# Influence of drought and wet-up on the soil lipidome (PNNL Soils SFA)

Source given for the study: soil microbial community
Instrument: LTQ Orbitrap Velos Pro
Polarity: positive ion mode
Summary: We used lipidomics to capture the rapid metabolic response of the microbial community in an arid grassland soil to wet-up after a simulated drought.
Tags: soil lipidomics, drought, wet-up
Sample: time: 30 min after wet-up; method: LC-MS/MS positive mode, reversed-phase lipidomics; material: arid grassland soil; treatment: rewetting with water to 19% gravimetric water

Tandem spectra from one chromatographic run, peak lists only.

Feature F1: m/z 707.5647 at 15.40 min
strong (>30%): 594.475
medium (5-30%): 245.155 358.271 463.420 576.498 689.612
weak (<5%): 227.124 595.093 679.543 688.602

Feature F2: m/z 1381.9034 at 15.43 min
strong (>30%): 1364.017
medium (5-30%): 580.444 693.714 1256.208 1296.206 1335.861 1346.032 1349.810 1363.023 1364.859

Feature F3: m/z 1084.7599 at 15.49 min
strong (>30%): 643.365 661.372
medium (5-30%): 592.356 675.431 1066.777
weak (<5%): 625.496 647.391 662.032 679.378 919.766

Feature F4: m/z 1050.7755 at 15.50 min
strong (>30%): 627.440
medium (5-30%): 609.517 1032.797
weak (<5%): 478.473 591.449 623.645 629.272 919.677 1019.319 1033.688

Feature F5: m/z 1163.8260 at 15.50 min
strong (>30%): 1145.789
medium (5-30%): 641.419 885.618 925.685 1104.184 1119.845 1127.974 1131.809 1132.716 1146.806

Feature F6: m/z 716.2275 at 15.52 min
strong (>30%): 237.079 341.017 355.069
medium (5-30%): 266.999 281.050 282.278 285.009 359.028 429.086 662.607

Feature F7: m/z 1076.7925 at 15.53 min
strong (>30%): 627.383 1058.727 1076.788
medium (5-30%): 609.462 1059.812
weak (<5%): 628.116 656.687 945.833 1040.868 1044.592

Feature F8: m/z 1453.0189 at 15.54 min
strong (>30%): 1277.037 1278.041

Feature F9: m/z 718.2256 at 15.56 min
strong (>30%): 237.078 355.069 356.070 357.067 431.086
medium (5-30%): 164.093 239.075 341.015 342.017 343.015

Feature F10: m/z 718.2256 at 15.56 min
strong (>30%): 431.069 447.112 669.106 683.158 699.645 700.612
medium (5-30%): 373.053 429.095 430.078 681.723

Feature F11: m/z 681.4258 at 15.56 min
strong (>30%): 513.239 537.275 569.301
medium (5-30%): 381.383 481.213 535.296 591.359 639.566 645.628 647.421

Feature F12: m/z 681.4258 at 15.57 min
strong (>30%): 625.382
medium (5-30%): 569.314 645.693 647.464 662.615 663.604
weak (<5%): 237.001 591.416 626.022 639.608

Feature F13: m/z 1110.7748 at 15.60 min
strong (>30%): 643.420 661.407
medium (5-30%): 592.434 675.368 1092.866 1110.781
weak (<5%): 625.424 657.358 662.143 945.821

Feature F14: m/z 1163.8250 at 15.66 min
strong (>30%): 1145.867
medium (5-30%): 476.444 752.199 757.675 1104.791 1118.858 1119.890 1128.004 1131.909 1146.796

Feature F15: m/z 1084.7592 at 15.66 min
strong (>30%): 643.389 661.402
medium (5-30%): 1066.813
weak (<5%): 592.436 625.456 647.507 675.476 679.290 919.854 1067.738

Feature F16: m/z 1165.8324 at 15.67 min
strong (>30%): 1147.876
medium (5-30%): 937.338 960.327 1080.093 1097.694 1105.741 1121.780 1130.061 1133.937 1148.843

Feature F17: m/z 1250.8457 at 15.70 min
strong (>30%): 1232.842
medium (5-30%): 827.499 837.494 972.758 1164.951 1214.974 1218.895 1233.844
weak (<5%): 1102.446 1192.667

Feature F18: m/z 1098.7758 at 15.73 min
strong (>30%): 661.412 1080.833
medium (5-30%): 643.471 671.529 675.594 689.480 1062.960
weak (<5%): 657.544 933.769 985.787

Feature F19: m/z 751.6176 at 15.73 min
strong (>30%): 647.625 665.625 709.656 733.550
medium (5-30%): 605.647 629.625
weak (<5%): 633.632 648.400 691.662 734.532

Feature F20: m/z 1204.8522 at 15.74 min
strong (>30%): 1186.901
medium (5-30%): 694.683 758.648 790.649 936.629 1050.935 1144.731 1168.852 1173.054 1187.820

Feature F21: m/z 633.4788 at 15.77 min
strong (>30%): 615.481
medium (5-30%): 331.176 349.140 509.263 547.393 565.329 577.430 591.544 597.495 616.669

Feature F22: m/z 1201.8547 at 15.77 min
strong (>30%): 139.937 175.226 235.279 295.692 365.064 550.983 702.408 769.225 827.109 1026.215

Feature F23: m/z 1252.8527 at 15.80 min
strong (>30%): 1192.965 1234.936
medium (5-30%): 675.664 676.703 1198.717 1208.931 1217.113 1220.931 1234.260 1235.781

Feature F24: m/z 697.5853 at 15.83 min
strong (>30%): 648.566 679.611
medium (5-30%): 250.119 498.471 566.583 630.593 639.682 661.602 678.645 680.517

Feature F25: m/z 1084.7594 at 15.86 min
strong (>30%): 643.425 661.429
medium (5-30%): 1066.835
weak (<5%): 592.339 615.483 625.406 633.459 662.115 901.844 919.592

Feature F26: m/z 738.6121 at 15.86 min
strong (>30%): 720.577
medium (5-30%): 680.530 719.815 721.551
weak (<5%): 549.427 679.628 693.487 701.590 702.611 703.628

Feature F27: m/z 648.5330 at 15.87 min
strong (>30%): 630.540
medium (5-30%): 250.149 421.392 470.343 507.551 512.388 538.444 592.389 606.576 631.543

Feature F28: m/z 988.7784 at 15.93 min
strong (>30%): 988.776
weak (<5%): 111.044 143.070

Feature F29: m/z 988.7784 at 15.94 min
strong (>30%): 970.942

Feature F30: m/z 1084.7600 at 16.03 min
strong (>30%): 643.383 661.348
medium (5-30%): 592.287 1066.779
weak (<5%): 479.382 625.364 661.974 679.532 901.660 919.660

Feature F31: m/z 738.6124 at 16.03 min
strong (>30%): 720.608
medium (5-30%): 693.656 702.532 703.642 719.686 721.529
weak (<5%): 549.321 576.401 680.507 706.647

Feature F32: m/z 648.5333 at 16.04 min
strong (>30%): 592.409 630.564 648.540
medium (5-30%): 250.087 296.120 498.422 507.495 536.348 538.446 606.614

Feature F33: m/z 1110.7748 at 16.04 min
strong (>30%): 173.129 201.123 260.323 422.402 519.414 586.490 604.500 625.371 643.379 788.071

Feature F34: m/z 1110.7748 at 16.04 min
strong (>30%): 643.398 661.380
medium (5-30%): 625.374 1092.799
weak (<5%): 592.413 657.480 662.082 675.411 679.418 945.749

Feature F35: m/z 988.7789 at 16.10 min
strong (>30%): 988.776
weak (<5%): 111.044 115.075 143.070

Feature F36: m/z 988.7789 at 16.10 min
strong (>30%): 970.805

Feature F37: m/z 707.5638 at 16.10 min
strong (>30%): 449.409 477.403 591.544 605.560 665.581
medium (5-30%): 185.164 231.170 376.393 422.399 436.413

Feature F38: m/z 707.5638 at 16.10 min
strong (>30%): 594.489 608.478
medium (5-30%): 231.114 344.229 477.408 576.477 633.583 647.611 665.639 689.607

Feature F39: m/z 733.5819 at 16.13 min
strong (>30%): 620.468 634.489
medium (5-30%): 231.096 344.258 503.452 602.525 715.576
weak (<5%): 616.555 705.548 733.576

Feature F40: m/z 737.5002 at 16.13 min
strong (>30%): 95.085 104.106 109.101 123.116 135.116 184.073 227.199 255.231 411.360 719.529

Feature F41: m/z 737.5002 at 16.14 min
strong (>30%): 718.703 719.642
medium (5-30%): 596.491 623.571 679.618 701.618 720.691
weak (<5%): 647.484 669.419 691.776

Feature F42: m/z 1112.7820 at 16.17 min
strong (>30%): 644.470 645.433 661.462 662.469 663.451 1094.869
medium (5-30%): 627.396 643.474 947.848 1076.861

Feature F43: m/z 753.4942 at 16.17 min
strong (>30%): 708.606 734.721 735.606
medium (5-30%): 441.362 514.326 695.623 707.716 717.616 721.669 736.518

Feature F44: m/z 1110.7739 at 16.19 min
strong (>30%): 643.363 661.374
medium (5-30%): 647.349 1052.789 1092.746
weak (<5%): 592.356 625.396 629.399 927.749 945.758

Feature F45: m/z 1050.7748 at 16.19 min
strong (>30%): 609.400 627.428
medium (5-30%): 558.465 919.716 1032.870
weak (<5%): 591.388 645.496 719.692 901.747 937.802

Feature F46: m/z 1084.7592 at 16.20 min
strong (>30%): 643.389 647.406 661.421 1066.777
medium (5-30%): 625.386 629.464
weak (<5%): 592.470 662.122 919.772 1048.831

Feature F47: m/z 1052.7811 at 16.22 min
strong (>30%): 610.422 627.430 628.438 629.434 1034.809
medium (5-30%): 559.466 609.434 611.431 921.863
weak (<5%): 1034.128

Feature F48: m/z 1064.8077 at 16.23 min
strong (>30%): 641.569 1046.805
medium (5-30%): 623.473 627.510 768.331 889.786 928.641 996.706 1006.837 1033.247

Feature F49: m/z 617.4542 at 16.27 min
strong (>30%): 549.395
medium (5-30%): 409.299 425.300 481.310 493.330 599.432
weak (<5%): 353.325 531.409 533.457 547.376

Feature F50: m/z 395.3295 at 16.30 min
strong (>30%): 395.333
medium (5-30%): 159.116 293.226 311.236 377.320
weak (<5%): 95.085 109.101 145.101 147.117 269.226

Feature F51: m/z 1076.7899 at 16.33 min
strong (>30%): 296.196 314.206 397.244 422.398 450.394 519.414 591.386 604.504 609.395 632.498

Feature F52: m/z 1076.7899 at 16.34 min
strong (>30%): 609.407 627.442
medium (5-30%): 558.401 945.741 1058.838
weak (<5%): 478.414 496.368 591.435 645.465 927.828

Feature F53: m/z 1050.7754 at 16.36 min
strong (>30%): 609.407 627.423
medium (5-30%): 558.382 591.451 919.762 1032.803
weak (<5%): 496.399 645.621 719.715 901.883

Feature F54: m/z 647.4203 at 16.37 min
strong (>30%): 479.267 535.355 591.388 629.538
medium (5-30%): 423.241 480.303 536.292 605.567 611.459 628.628

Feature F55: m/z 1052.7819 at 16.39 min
strong (>30%): 610.400 611.480 627.426 628.453 629.395 1034.777
medium (5-30%): 609.415 646.073 921.801
weak (<5%): 591.544

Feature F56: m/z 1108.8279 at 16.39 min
strong (>30%): 1050.775
medium (5-30%): 627.416 1050.148
weak (<5%): 609.417 1032.937 1051.613 1090.817

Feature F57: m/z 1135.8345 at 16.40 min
strong (>30%): 1077.900
medium (5-30%): 627.456 628.440 1077.291 1117.893
weak (<5%): 609.438 610.474 1059.974 1078.631

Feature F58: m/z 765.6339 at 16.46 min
strong (>30%): 605.560
medium (5-30%): 376.393 435.430 436.414 439.424 481.435 623.571 723.623 765.634
weak (<5%): 647.571

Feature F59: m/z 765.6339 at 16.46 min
strong (>30%): 647.639 665.655 723.713 747.694
medium (5-30%): 605.678 629.640 746.998
weak (<5%): 648.468 666.588 705.673

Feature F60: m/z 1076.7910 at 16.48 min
strong (>30%): 609.385 627.386
medium (5-30%): 558.355 1058.773
weak (<5%): 591.407 610.143 645.458 927.608 945.693 964.004
